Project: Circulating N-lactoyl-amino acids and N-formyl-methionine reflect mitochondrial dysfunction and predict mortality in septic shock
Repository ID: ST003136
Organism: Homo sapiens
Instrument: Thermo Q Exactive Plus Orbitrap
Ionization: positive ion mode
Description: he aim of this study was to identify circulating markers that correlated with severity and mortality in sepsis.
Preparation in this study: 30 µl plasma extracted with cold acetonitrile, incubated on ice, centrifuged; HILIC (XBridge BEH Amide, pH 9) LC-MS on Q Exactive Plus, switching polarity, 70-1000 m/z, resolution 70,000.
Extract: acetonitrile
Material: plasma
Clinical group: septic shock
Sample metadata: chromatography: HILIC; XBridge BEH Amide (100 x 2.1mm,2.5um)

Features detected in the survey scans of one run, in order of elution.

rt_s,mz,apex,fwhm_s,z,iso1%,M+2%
222,183.065,8.9e5,6,-,-,-
222,204.087,7.4e5,5,-,-,-
222,387.165,7.1e5,7,-,-,-
222,198.062,6.8e5,7,-,-,-
222,226.071,6.7e5,3,-,-,-
222,190.107,6.6e5,3,-,-,-
222,186.076,6.3e5,5,-,-,-
222,194.066,5.2e5,9,-,-,-
222,168.066,5.0e5,18,-,-,-
222,139.075,4.2e5,7,-,-,-
222,152.071,3.8e5,8,-,-,-
222,111.055,3.7e5,6,-,-,-
222,164.038,3.4e5,7,-,-,-
222,160.097,3.3e5,8,-,-,-
222,224.092,3.3e5,3,-,-,-
222,182.081,3.2e5,16,-,-,-
222,272.185,3.2e5,7,-,-,-
222,97.065,2.7e5,12,-,-,-
222,349.220,2.6e5,5,-,-,-
222,211.133,2.6e5,7,-,-,-
222,172.097,2.4e5,8,-,-,-
222,265.171,2.3e5,8,-,-,-
222,142.123,2.3e5,8,-,-,-
222,71.060,2.2e5,9,-,-,-
222,426.144,2.2e5,10,-,-,-
222,127.075,2.0e5,7,-,-,-
222,377.178,2.0e5,6,-,-,-
222,145.032,2.0e5,7,-,-,-
222,81.070,1.4e5,17,-,-,-
222,126.012,1.4e5,6,-,-,-
222,165.055,1.4e5,12,-,-,-
222,141.066,1.1e5,27,-,-,-
223,267.144,1.8e6,5,-,-,-
223,456.332,1.0e6,6,1,24,-
223,206.085,9.9e5,3,-,-,-
223,170.118,9.6e5,5,-,-,-
223,182.048,8.9e5,5,-,-,-
223,113.060,5.2e5,5,-,-,-
223,240.102,4.7e5,8,-,-,-
223,125.071,3.8e5,18,-,-,-
223,188.128,3.8e5,7,-,-,-
223,374.105,3.0e5,5,-,-,-
223,123.055,2.9e5,10,-,-,-
223,111.044,1.9e5,17,-,-,-
223,81.034,1.7e5,17,-,-,-
223,153.091,1.7e5,6,-,-,-
223,101.047,1.3e5,8,-,-,-
224,122.032,8.0e5,8,-,-,-
224,289.126,7.4e5,3,-,-,-
224,445.595,6.6e5,8,2,39,-
224,452.191,4.5e5,7,-,-,-
224,180.048,4.0e5,5,-,-,-
224,238.071,3.3e5,5,-,-,-
224,107.049,3.3e5,13,-,-,-
224,282.133,3.0e5,7,-,-,-
224,190.144,2.9e5,6,-,-,-
224,572.120,2.8e5,5,-,-,-
224,364.222,2.5e5,10,-,-,-
224,136.022,2.4e5,24,-,-,-
224,109.029,2.4e5,5,-,-,-
224,126.055,2.0e5,7,-,-,-
224,340.196,1.9e5,5,-,-,-
224,338.207,1.7e5,5,-,-,-
224,301.187,1.4e5,9,-,-,-
224,214.108,1.4e5,8,-,-,-
224,221.064,1.0e5,7,-,-,-
226,174.113,1.4e6,5,-,-,-
226,258.170,9.3e5,8,1,19,-
226,86.060,7.7e5,6,-,-,-
226,439.182,6.8e5,6,1,19,-
226,229.155,4.8e5,5,-,-,-
226,230.102,3.4e5,7,-,-,-
226,103.075,3.4e5,8,-,-,-
226,294.145,3.1e5,7,-,-,-
226,131.058,3.1e5,10,-,-,-
226,202.028,2.9e5,7,-,-,-
226,160.133,2.6e5,7,-,-,-
226,277.119,1.6e5,3,-,-,-
227,364.196,1.8e6,6,1,18,-
227,223.118,1.7e6,5,-,-,-
227,147.081,1.6e6,6,-,-,-
227,347.170,6.8e5,6,-,-,-
227,150.113,6.6e5,5,-,-,-
227,239.091,5.7e5,6,-,-,-
227,442.139,5.6e5,7,-,-,-
227,311.149,4.9e5,7,-,-,-
227,357.075,4.9e5,5,-,-,-
227,245.100,4.8e5,5,-,-,-
227,102.066,4.6e5,7,-,-,-
227,454.316,4.5e5,6,-,-,-
227,427.196,4.4e5,6,-,-,-
227,256.118,4.4e5,6,-,-,-
227,221.081,4.0e5,6,-,-,-
227,139.050,4.0e5,8,-,-,-
227,107.086,3.9e5,7,-,-,-
227,522.154,3.8e5,7,-,-,-
227,473.095,2.7e5,13,-,-,-
227,466.316,2.7e5,6,-,-,-
227,181.043,2.4e5,6,-,-,-
227,448.196,2.3e5,6,-,-,-
227,393.223,2.3e5,9,-,-,-
227,315.191,1.7e5,5,-,-,-
227,122.024,1.4e5,7,-,-,-
227,109.101,1.3e5,17,-,-,-
227,193.086,1.3e5,9,-,-,-
227,119.086,1.2e5,11,-,-,-
227,141.019,1.2e5,14,-,-,-
228,371.138,1.7e6,13,1,17,4
228,286.140,1.2e6,8,1,15,23
228,358.142,1.0e6,13,1,24,-
228,262.960,8.5e5,6,-,-,-
228,414.053,6.3e5,5,-,-,-
228,153.127,5.4e5,6,-,-,-
228,135.117,5.3e5,6,-,-,-
228,120.044,4.4e5,5,-,-,-
228,254.220,3.8e5,7,-,-,-
228,85.028,3.3e5,7,-,-,-
228,275.106,2.9e5,9,-,-,-
228,138.055,2.8e5,15,-,-,-
228,184.061,2.8e5,3,-,-,-
228,173.096,2.4e5,6,-,-,-
228,253.049,2.2e5,3,-,-,-
228,329.160,2.0e5,5,-,-,-
228,95.086,1.5e5,15,-,-,-
228,284.149,1.5e5,7,-,-,-
228,189.069,1.4e5,6,-,-,-
228,112.076,1.2e5,6,-,-,-
229,229.118,7.4e5,6,-,-,-
229,221.092,6.5e5,6,-,-,-
229,273.145,6.3e5,4,-,-,-
229,450.176,5.6e5,5,1,29,-
229,256.139,5.6e5,6,-,-,-
229,100.112,5.2e5,13,-,-,-
229,223.054,3.2e5,17,-,-,-
229,538.149,2.6e5,7,-,-,-
229,303.986,2.5e5,6,-,-,-
229,266.033,2.5e5,5,-,-,-
229,228.098,2.4e5,5,-,-,-
229,337.142,2.2e5,9,-,-,-
229,246.043,1.9e5,5,-,-,-
229,185.117,1.7e5,15,-,-,-
229,313.176,1.7e5,20,-,-,-
229,278.934,1.7e5,6,-,-,-
229,256.224,1.5e5,5,-,-,-
229,133.043,1.4e5,4,-,-,-
229,187.097,1.2e5,5,-,-,-
229,203.091,9.4e4,5,-,-,-
230,458.148,1.2e6,6,1,23,-
230,122.081,1.2e6,11,-,-,-
230,118.065,9.2e5,6,-,-,-
230,146.118,7.4e5,7,-,-,-
230,137.046,7.4e5,6,-,-,-
230,355.114,6.8e5,5,-,-,-
230,338.087,6.1e5,5,-,-,-
230,144.045,5.8e5,4,-,-,-
230,218.043,5.5e5,7,-,-,-
230,179.091,4.0e5,4,-,-,-
230,365.208,3.9e5,4,-,-,-
230,231.134,2.8e5,7,-,-,-
230,298.115,2.6e5,11,-,-,-
230,166.072,2.4e5,11,-,-,-
230,196.118,2.4e5,4,-,-,-
230,100.022,2.0e5,6,-,-,-
230,143.070,1.7e5,9,-,-,-
230,269.088,1.7e5,5,-,-,-
230,152.043,1.7e5,13,-,-,-
230,352.103,1.6e5,6,-,-,-
230,314.116,1.3e5,6,-,-,-
230,295.128,1.1e5,7,-,-,-
230,413.070,1.0e5,7,-,-,-
230,277.080,9.8e4,7,-,-,-
230,331.231,9.7e4,13,-,-,-
230,310.092,9.1e4,5,-,-,-
231,360.069,1.9e6,5,1,15,-
231,108.081,1.6e6,10,1,7,-
231,225.061,8.3e5,6,-,-,-
231,143.107,6.7e5,5,-,-,-
231,309.133,6.0e5,5,-,-,-
231,261.095,5.0e5,6,-,-,-
231,354.191,4.1e5,6,-,-,-
231,167.045,4.0e5,5,-,-,-
231,346.064,3.7e5,6,-,-,-
231,300.057,2.9e5,5,-,-,-
231,287.160,2.6e5,7,-,-,-
231,292.970,2.3e5,5,-,-,-
231,269.139,2.3e5,6,-,-,-
231,125.096,1.9e5,5,-,-,-
231,161.117,1.7e5,4,-,-,-
231,155.070,1.4e5,20,-,-,-
231,217.097,1.3e5,6,-,-,-
231,179.074,1.2e5,5,-,-,-
231,624.185,1.1e5,6,-,-,-
231,480.130,1.1e5,4,-,-,-
231,240.097,9.9e4,10,-,-,-
231,251.075,9.9e4,5,-,-,-
233,206.150,1.8e6,5,1,7,-
233,134.060,1.5e6,7,1,7,-
233,220.119,1.5e6,8,1,11,-
233,331.115,7.5e5,5,1,18,-
233,350.087,3.6e5,7,-,-,-
233,332.074,3.0e5,5,-,-,-
233,173.129,2.0e5,15,-,-,-
233,170.079,1.8e5,5,-,-,-
233,291.068,1.8e5,7,-,-,-
233,133.052,1.7e5,5,-,-,-
233,367.187,1.6e5,5,-,-,-
233,400.116,1.5e5,9,-,-,-
233,153.102,1.2e5,6,-,-,-
233,262.147,9.3e4,5,-,-,-
233,275.091,9.2e4,5,-,-,-
233,239.139,9.2e4,5,-,-,-
234,162.076,8.5e5,6,-,-,-
234,397.111,4.6e5,5,-,-,-
234,171.063,3.5e5,7,-,-,-
234,392.155,2.6e5,6,-,-,-
234,220.129,2.4e5,5,-,-,-
234,207.138,1.5e5,6,-,-,-
234,199.097,1.3e5,7,-,-,-
234,154.050,9.0e4,6,-,-,-
235,186.113,1.1e6,6,1,10,-
235,508.127,9.1e5,6,1,26,-
235,430.316,4.9e5,5,1,22,-
235,530.109,4.1e5,5,-,-,-
235,99.092,4.0e5,9,-,-,-
235,308.161,3.6e5,6,-,-,-
235,189.087,3.3e5,7,-,-,-
235,211.069,2.8e5,9,-,-,-
235,197.092,2.7e5,9,-,-,-
235,237.087,2.7e5,6,-,-,-
235,207.077,1.6e5,5,-,-,-
235,332.095,1.2e5,5,-,-,-
235,376.269,9.9e4,12,-,-,-
236,219.084,1.6e6,7,1,7,-
236,224.128,5.4e5,7,-,-,-
236,323.074,4.9e5,5,-,-,-
236,318.119,4.0e5,5,-,-,-
236,321.156,3.8e5,6,1,17,-
236,326.196,3.4e5,9,1,17,-
236,313.100,3.1e5,7,-,-,-
236,301.059,2.1e5,6,-,-,-
236,270.134,1.8e5,11,-,-,-
236,250.111,1.3e5,4,-,-,-
236,301.176,1.2e5,5,-,-,-
236,125.060,1.2e5,6,-,-,-
236,216.123,1.1e5,10,-,-,-
236,172.072,1.0e5,9,-,-,-
236,245.092,9.4e4,5,-,-,-
236,208.101,9.0e4,6,-,-,-
238,281.114,1.1e6,5,1,14,-
238,303.095,8.0e5,5,-,-,-
238,191.107,5.8e5,5,-,-,-
238,425.142,4.9e5,5,-,-,-
238,173.096,4.2e5,5,-,-,-
238,208.118,4.0e5,7,-,-,-
238,196.094,3.9e5,5,-,-,-
238,501.263,1.8e5,4,-,-,-
238,214.138,1.8e5,6,-,-,-
238,208.061,1.6e5,4,-,-,-
238,339.167,1.6e5,5,-,-,-
238,444.223,1.5e5,5,-,-,-
238,449.178,1.5e5,5,-,-,-
238,568.348,1.4e5,5,-,-,-
238,385.149,1.3e5,6,-,-,-
238,230.043,1.3e5,5,-,-,-
238,297.088,1.2e5,6,-,-,-
238,326.171,1.2e5,5,-,-,-
238,232.166,1.2e5,5,-,-,-
239,308.057,1.1e6,6,-,-,-
239,158.027,5.9e5,6,-,-,-
239,286.075,5.3e5,6,-,-,-
239,183.069,3.8e5,9,-,-,-
239,409.116,3.3e5,6,-,-,-
239,195.088,3.2e5,7,-,-,-
239,331.132,2.6e5,5,-,-,-
239,311.160,1.9e5,6,-,-,-
239,205.051,1.5e5,5,-,-,-
239,411.113,1.1e5,7,-,-,-
239,333.143,9.7e4,5,-,-,-
240,138.091,5.4e5,7,-,-,-
240,393.121,4.2e5,6,1,20,31
240,416.111,3.8e5,6,-,-,-
240,280.049,3.4e5,6,-,-,-
240,344.128,3.0e5,5,-,-,-
240,104.992,2.4e5,13,-,-,-
240,306.986,2.3e5,5,-,-,-
240,75.055,1.9e5,74,-,-,-
240,204.087,1.9e5,13,-,-,-
240,199.108,1.9e5,6,-,-,-
240,349.118,1.2e5,5,-,-,-
240,244.079,1.0e5,5,-,-,-
240,222.097,9.2e4,5,-,-,-
241,118.086,1.5e6,26,-,-,-
241,476.337,8.8e5,7,1,31,-
241,157.047,7.8e5,5,-,-,-
241,176.038,4.2e5,6,-,-,-
241,302.196,3.6e5,17,-,-,-
241,200.997,2.9e5,15,-,-,-
241,243.054,2.7e5,6,-,-,-
241,428.301,2.7e5,6,-,-,-
241,367.150,1.5e5,4,-,-,-
241,374.254,1.5e5,10,-,-,-
241,212.103,1.5e5,7,-,-,-
241,73.076,1.2e5,17,-,-,-
241,403.086,1.1e5,5,-,-,-
241,190.098,1.0e5,7,-,-,-
241,202.144,1.0e5,7,-,-,-
241,228.087,9.1e4,7,-,-,-
242,417.166,1.4e6,5,1,24,-
242,88.087,1.1e6,4,-,-,-
242,244.154,6.6e5,7,1,14,-
242,492.144,6.4e5,5,1,29,-
242,229.118,6.3e5,5,-,-,-
242,176.069,5.1e5,9,-,-,-
242,176.128,4.7e5,11,-,-,-
242,227.079,4.4e5,5,-,-,-
242,467.152,4.2e5,5,-,-,-
242,249.061,3.2e5,5,-,-,-
242,115.039,3.0e5,9,-,-,-
242,251.128,2.7e5,6,-,-,-
242,97.028,2.6e5,9,-,-,-
242,439.182,2.2e5,5,-,-,-
242,409.187,2.2e5,4,-,-,-
242,394.995,2.0e5,8,-,-,-
242,209.117,2.0e5,7,-,-,-
242,460.139,1.8e5,5,-,-,-
242,157.076,1.8e5,7,-,-,-
242,172.061,1.7e5,6,-,-,-
242,219.078,1.5e5,4,-,-,-
242,395.145,1.5e5,8,-,-,-
242,380.256,1.4e5,20,-,-,-
242,346.223,1.4e5,7,-,-,-
242,215.089,9.7e4,5,-,-,-
244,462.197,1.1e6,6,1,21,-
244,293.056,9.6e5,6,-,-,-
244,159.092,8.8e5,7,-,-,-
244,118.065,7.9e5,5,-,-,-
244,390.122,6.9e5,5,1,15,-
244,146.060,5.5e5,11,-,-,-
244,343.198,5.1e5,5,-,-,-
244,140.016,4.7e5,6,-,-,-
244,560.307,4.5e5,6,-,-,-
244,307.126,3.8e5,5,-,-,-
244,132.081,3.2e5,6,-,-,-
244,344.102,2.8e5,6,-,-,-
244,272.059,2.4e5,5,-,-,-
244,130.065,1.9e5,8,-,-,-
244,386.145,1.8e5,5,-,-,-
244,208.043,1.6e5,6,-,-,-
244,206.095,1.5e5,5,-,-,-
244,170.060,1.3e5,7,-,-,-
245,285.144,1.8e6,6,1,14,-
245,196.060,1.1e6,5,-,-,-
245,121.028,9.8e5,5,-,-,-
245,125.004,4.7e5,6,-,-,-
245,200.985,4.5e5,6,-,-,-
245,297.999,3.0e5,6,-,-,-
245,502.089,2.2e5,5,-,-,-
245,168.102,1.6e5,7,-,-,-
245,427.160,1.4e5,8,-,-,-
245,218.042,1.2e5,6,-,-,-
246,260.047,1.7e6,6,-,-,-
246,88.087,1.6e6,6,-,-,-
246,540.207,1.3e6,5,1,28,-
246,392.155,1.1e6,5,1,21,-
246,345.213,6.5e5,6,-,-,-
246,606.175,5.2e5,3,-,-,-
246,267.123,5.1e5,6,-,-,-
246,281.032,4.9e5,7,-,-,-
246,144.081,4.4e5,8,-,-,-
246,441.096,4.0e5,5,-,-,-
246,434.138,3.2e5,3,-,-,-
246,461.224,3.2e5,6,1,17,-
246,427.207,2.7e5,7,-,-,-
246,317.103,2.7e5,7,-,-,-
246,516.111,2.3e5,6,-,-,-
246,273.145,2.3e5,8,-,-,-
246,158.081,2.3e5,6,-,-,-
246,319.102,2.2e5,3,-,-,-
246,453.151,2.1e5,5,-,-,-
246,199.097,2.0e5,5,-,-,-
246,268.104,1.9e5,8,-,-,-
246,74.024,1.9e5,7,-,-,-
246,175.062,1.8e5,7,-,-,-
246,269.059,1.6e5,8,-,-,-
246,375.129,1.6e5,5,-,-,-
246,156.102,1.1e5,6,-,-,-
246,362.107,1.0e5,8,-,-,-
246,90.091,1.0e5,29,-,-,-
246,117.057,9.1e4,6,-,-,-
247,397.110,1.9e6,6,1,16,-
247,149.060,1.3e6,6,1,9,-
247,131.049,1.2e6,7,-,-,-
247,198.062,9.8e5,5,-,-,-
247,220.119,9.4e5,8,1,15,-
247,666.390,8.9e5,5,1,22,-
247,115.075,5.9e5,6,-,-,-
247,167.084,5.4e5,6,-,-,-
247,463.078,4.8e5,6,-,-,-
247,342.212,4.6e5,5,-,-,-
247,319.981,4.4e5,10,-,-,-
